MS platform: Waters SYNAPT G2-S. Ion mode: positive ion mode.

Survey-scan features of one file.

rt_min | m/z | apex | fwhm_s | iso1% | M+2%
14.50 | 953.372 | 2.0e4 | 20 | - | -
14.50 | 893.912 | 2.0e4 | 18 | - | -
14.50 | 100.957 | 1.9e4 | 11 | - | -
14.50 | 893.849 | 1.9e4 | 20 | - | -
14.50 | 894.039 | 1.8e4 | 27 | - | -
14.50 | 894.099 | 1.5e4 | 20 | - | -
14.50 | 841.564 | 1.4e4 | 20 | - | -
14.50 | 893.724 | 1.4e4 | 18 | 74 | -
14.50 | 953.237 | 1.4e4 | 20 | 138 | -
14.50 | 141.983 | 9.6e3 | 9 | - | -
14.50 | 1100.201 | 8.4e3 | 20 | - | -
14.50 | 893.661 | 7.9e3 | 20 | 135 | -
14.50 | 1100.348 | 6.9e3 | 16 | - | -
14.50 | 1100.277 | 6.7e3 | 20 | - | -
14.50 | 892.913 | 6.0e3 | 18 | - | -
14.50 | 793.698 | 5.6e3 | 20 | - | -
14.50 | 840.268 | 5.6e3 | 16 | - | -
14.50 | 840.561 | 5.0e3 | 22 | - | -
14.50 | 892.788 | 4.9e3 | 18 | - | -
14.50 | 1021.901 | 4.9e3 | 20 | - | -
14.50 | 952.171 | 4.8e3 | 16 | - | -
14.50 | 892.977 | 4.6e3 | 15 | - | -
14.50 | 894.344 | 4.6e3 | 26 | - | -
14.50 | 953.106 | 4.4e3 | 18 | - | -
14.50 | 1100.430 | 4.4e3 | 18 | - | -
14.50 | 892.656 | 4.3e3 | 15 | - | -
14.50 | 952.374 | 4.3e3 | 11 | - | -
14.50 | 952.235 | 4.0e3 | 15 | - | -
14.50 | 895.667 | 3.7e3 | 19 | - | -
14.50 | 894.413 | 3.5e3 | 18 | - | -
14.50 | 955.570 | 3.5e3 | 18 | - | -
14.56 | 1100.192 | 6.1e3 | 20 | - | -
14.56 | 840.509 | 5.0e3 | 23 | - | -
14.56 | 956.035 | 4.2e3 | 13 | - | -
14.56 | 841.738 | 3.6e3 | 23 | - | -
14.56 | 897.530 | 3.3e3 | 13 | - | -
14.56 | 793.635 | 3.1e3 | 20 | - | -
14.56 | 956.172 | 3.1e3 | 15 | - | -
14.56 | 752.190 | 2.7e3 | 13 | - | -
14.56 | 842.975 | 2.7e3 | 22 | - | -
14.56 | 840.680 | 2.6e3 | 11 | - | -
14.56 | 844.622 | 2.5e3 | 20 | - | -
14.60 | 841.329 | 1.4e4 | 18 | - | -
14.60 | 841.387 | 1.2e4 | 22 | - | -
14.60 | 841.684 | 9.4e3 | 18 | - | -
14.60 | 793.753 | 8.4e3 | 18 | - | -
14.60 | 793.808 | 6.8e3 | 20 | - | -
14.60 | 752.085 | 6.2e3 | 17 | 77 | -
14.60 | 840.326 | 5.7e3 | 20 | - | -
14.60 | 794.529 | 5.7e3 | 17 | 112 | -
14.60 | 751.980 | 5.3e3 | 16 | - | -
14.60 | 752.872 | 5.0e3 | 15 | - | -
14.60 | 840.501 | 4.8e3 | 20 | - | -
14.60 | 795.034 | 4.3e3 | 20 | - | -
14.60 | 841.092 | 4.2e3 | 20 | - | -
14.60 | 840.619 | 3.9e3 | 23 | - | -
14.60 | 550.000 | 3.8e3 | 15 | 75 | -
14.60 | 892.721 | 3.4e3 | 25 | - | -
14.60 | 793.533 | 3.4e3 | 13 | 132 | -
14.60 | 793.980 | 3.4e3 | 15 | 134 | -
14.60 | 793.589 | 3.1e3 | 13 | - | -
14.60 | 895.534 | 2.8e3 | 18 | - | -
14.60 | 895.783 | 2.8e3 | 20 | - | -
14.64 | 841.505 | 1.6e4 | 18 | - | -
14.64 | 841.446 | 1.3e4 | 22 | - | -
14.64 | 841.269 | 1.2e4 | 22 | - | -
14.64 | 794.753 | 1.0e4 | 20 | - | -
14.64 | 794.810 | 1.0e4 | 20 | - | -
14.64 | 794.643 | 9.7e3 | 15 | - | -
14.64 | 794.699 | 8.7e3 | 20 | - | -
14.64 | 794.588 | 8.3e3 | 20 | 78 | -
14.64 | 841.211 | 7.2e3 | 20 | - | -
14.64 | 753.032 | 6.9e3 | 15 | - | -
14.64 | 752.979 | 6.2e3 | 15 | - | -
14.64 | 752.927 | 5.7e3 | 18 | - | -
14.64 | 840.447 | 5.3e3 | 20 | - | -
14.64 | 841.800 | 3.8e3 | 16 | - | -
14.64 | 753.137 | 3.6e3 | 15 | - | -
14.64 | 714.529 | 3.4e3 | 11 | - | -
14.64 | 893.161 | 2.9e3 | 18 | - | -
